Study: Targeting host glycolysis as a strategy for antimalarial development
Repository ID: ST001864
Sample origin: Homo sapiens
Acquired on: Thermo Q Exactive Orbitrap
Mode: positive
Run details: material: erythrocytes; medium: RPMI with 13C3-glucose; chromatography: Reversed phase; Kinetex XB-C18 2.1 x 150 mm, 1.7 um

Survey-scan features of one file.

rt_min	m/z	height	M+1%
0.06	131.123	6.3e4	-
0.09	142.960	5.8e4	-
0.09	182.912	5.6e4	-
0.10	195.968	5.2e4	-
0.10	116.090	5.1e4	-
0.17	206.891	6.2e4	-
0.17	229.216	6.1e4	-
0.17	126.103	6.0e4	-
0.17	126.066	5.4e4	-
0.17	169.089	4.7e4	-
0.18	211.206	4.6e4	-
0.20	99.092	5.6e4	-
0.22	78.000	1.0e5	-
0.22	142.959	8.3e4	-
0.22	150.951	7.8e4	-
0.22	146.935	7.7e4	-
0.22	171.959	7.1e4	-
0.22	284.834	6.4e4	-
0.22	200.922	6.2e4	-
0.22	148.944	5.7e4	-
0.22	141.952	5.7e4	-
0.22	213.941	5.4e4	-
0.23	89.507	3.2e5	-
0.23	87.005	2.3e5	-
0.23	97.515	1.4e5	-
0.23	114.967	9.2e4	-
0.23	223.939	8.0e4	-
0.23	150.941	7.2e4	-
0.23	167.951	6.7e4	-
0.23	209.944	5.8e4	-
0.23	101.509	5.3e4	-
0.23	150.944	5.1e4	-
0.24	175.108	5.3e4	-
0.25	180.990	8.9e4	-
0.27	152.995	6.8e4	-
0.28	220.118	2.3e5	-
0.28	178.058	6.0e4	-
0.29	173.957	5.7e4	-
0.32	116.090	5.3e4	-
0.37	100.014	7.9e4	-
0.38	142.962	8.2e4	-
0.38	131.123	6.4e4	-
0.39	115.059	5.5e4	-
0.40	114.957	6.2e4	-
0.40	79.055	5.9e4	-
0.40	178.058	5.7e4	-
0.40	191.082	5.3e4	-
0.41	121.967	7.6e4	-
0.41	102.128	7.0e4	-
0.41	419.315	6.1e4	-
0.41	156.066	5.9e4	-
0.43	163.050	5.4e4	-
0.46	171.100	7.9e4	-
0.48	154.061	6.0e4	-
0.48	158.118	5.4e4	-
0.49	100.013	8.3e4	-
0.49	109.077	5.6e4	-
0.50	173.117	7.0e4	-
0.50	392.287	5.2e4	-
0.50	116.079	5.1e4	-
0.53	143.118	5.5e4	-
0.55	239.106	9.1e4	-
0.55	193.144	6.5e4	-
0.55	228.899	6.4e4	-
0.56	99.092	6.3e4	-
0.56	308.091	6.3e4	-
0.56	126.066	6.1e4	-
0.58	213.146	5.0e4	-
0.60	180.066	4.8e4	-
0.61	266.233	9.1e4	-
0.62	171.101	7.9e4	-
0.62	150.014	7.2e4	-
0.62	95.061	5.2e4	-
0.62	209.190	4.8e4	-
0.64	111.522	6.5e4	-
0.65	100.014	1.1e5	-
0.67	180.990	7.5e4	-
0.67	120.056	5.5e4	-
0.68	91.505	6.2e4	-
0.69	223.944	1.6e5	-
0.69	90.508	1.6e5	-
0.69	126.103	8.8e4	-
0.69	142.991	8.4e4	-
0.69	195.994	8.4e4	-
0.69	172.097	5.3e4	-
0.69	97.077	5.0e4	-
0.70	153.956	3.3e5	-
0.70	156.966	3.3e5	-
0.70	163.965	2.4e5	-
0.70	122.060	2.3e5	-
0.70	116.967	2.0e5	-
0.70	145.955	1.9e5	-
0.70	118.968	1.7e5	-
0.70	117.935	1.5e5	-
0.70	89.941	1.4e5	-
0.70	181.951	1.4e5	-
0.70	154.942	1.2e5	-
0.70	241.884	1.0e5	-
0.70	149.117	1.0e5	-
0.70	101.509	9.8e4	-
